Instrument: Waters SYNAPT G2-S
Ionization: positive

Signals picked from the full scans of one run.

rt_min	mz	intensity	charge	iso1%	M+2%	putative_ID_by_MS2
0.96	110.004	9.0e2	-	-	-
0.98	84.956	1.5e3	-	-	-
0.98	214.907	1.3e3	-	-	-
0.98	230.880	1.1e3	-	-	-
1.04	288.910	2.1e3	-	-	-
1.04	220.925	1.1e3	-	-	-
1.08	226.942	6.6e3	-	-	-
1.08	90.973	3.9e3	-	-	-
1.08	158.957	2.5e3	-	-	-
1.08	362.910	2.0e3	-	-	-
1.08	430.895	1.9e3	-	-	-
1.10	304.881	1.0e3	-	-	-
1.35	195.904	8.9e2	-	-	-
1.83	193.922	1.1e3	-	-	-
2.16	190.925	8.2e2	-	-	-
4.57	137.982	1.0e3	-	-	-
4.64	688.122	1.1e3	1	27	-
4.73	89.936	9.3e2	-	-	-
4.85	344.567	8.1e2	-	-	-
4.86	217.095	1.8e3	-	-	-
4.87	363.538	1.1e3	2	28	-
4.94	195.903	1.0e3	-	-	-
4.94	363.541	9.8e2	-	-	-
4.99	371.021	1.0e3	1	35	-
5.03	157.077	8.4e2	-	-	-
5.33	261.118	1.1e3	-	-	-
5.58	89.936	1.1e3	-	-	-
5.58	389.993	8.4e2	-	-	-
5.69	130.961	1.6e3	-	-	-
5.70	158.090	1.0e3	-	-	-
6.01	158.955	8.8e2	-	-	-
6.05	344.566	2.1e3	-	-	-
6.05	195.904	1.1e3	-	-	-
6.15	190.925	1.4e3	1	19	8
6.22	213.101	1.2e3	-	-	-
6.22	428.018	9.3e2	-	-	-
6.26	112.951	1.7e3	-	-	-
6.33	371.524	1.6e3	2	43	-
6.44	159.052	1.6e3	-	-	-
6.44	216.119	8.8e2	-	-	-
6.49	688.126	5.4e3	-	-	-
6.49	96.957	3.7e3	-	-	-
6.52	389.994	9.3e2	-	-	-
6.57	215.116	6.2e3	-	-	-
6.57	136.056	3.6e3	1	10	-
6.60	363.539	1.8e3	-	-	-
6.60	689.129	1.5e3	-	-	-
6.60	137.982	1.5e3	-	-	-
6.60	84.956	1.3e3	-	-	-
6.60	98.957	1.2e3	-	-	-
6.78	141.959	9.1e2	-	-	-
6.81	195.912	8.9e2	-	-	-
6.84	136.062	4.2e3	-	-	-
6.84	348.070	3.6e3	-	-	-
6.84	363.555	1.7e3	1	14	-
6.86	96.961	3.7e3	-	-	-
6.86	344.582	2.0e3	2	24	-
6.86	159.059	1.5e3	-	-	-
6.86	84.960	1.1e3	-	-	-
6.91	371.037	2.8e3	2	50	-
7.01	445.313	1.8e3	-	-	-
7.04	688.156	4.5e3	-	-	-	C21H35N7O13P2S [M+H]+
7.04	409.292	1.3e3	-	-	-
7.04	428.305	1.0e3	-	-	-
7.12	812.246	1.8e3	-	-	-
7.15	812.080	2.9e3	3	76	-
7.15	974.294	2.1e3	-	-	-
7.15	974.496	1.9e3	-	-	-
7.15	830.924	1.6e3	2	129	-
7.15	797.905	1.0e3	-	-	-
7.15	139.988	8.7e2	-	-	-
7.18	113.964	2.0e3	-	-	-
7.18	112.956	1.9e3	-	-	-
7.18	844.605	1.8e3	-	-	-
7.18	741.065	1.6e3	-	-	-
7.18	739.277	1.1e3	-	-	-
7.21	844.460	2.2e3	-	-	-
7.21	738.902	1.7e3	-	-	-
7.21	261.126	9.9e2	-	-	-
7.24	358.122	1.7e4	1	18	-
7.24	739.028	2.0e3	-	-	-
7.24	830.763	1.3e3	3	165	-
7.27	182.191	7.4e3	-	-	-
7.33	427.303	4.7e3	-	-	-
7.33	689.158	2.3e3	-	-	-
7.36	663.582	1.6e3	-	-	-
7.40	663.381	2.7e3	-	-	-
7.40	130.967	1.7e3	-	-	-
7.47	273.167	4.7e3	-	-	-
7.56	894.038	1.8e4	-	-	-
7.56	841.272	1.2e4	-	-	-
7.56	953.308	1.1e4	3	90	-
7.56	1021.544	8.0e3	-	-	-
7.56	953.707	8.0e3	-	-	-
7.56	752.875	7.2e3	-	-	-
7.56	751.926	7.2e3	-	-	-
7.56	840.327	7.2e3	-	-	-
7.56	953.175	7.1e3	3	206	-
7.56	1100.123	6.9e3	-	-	-
7.56	1100.045	6.0e3	-	-	-
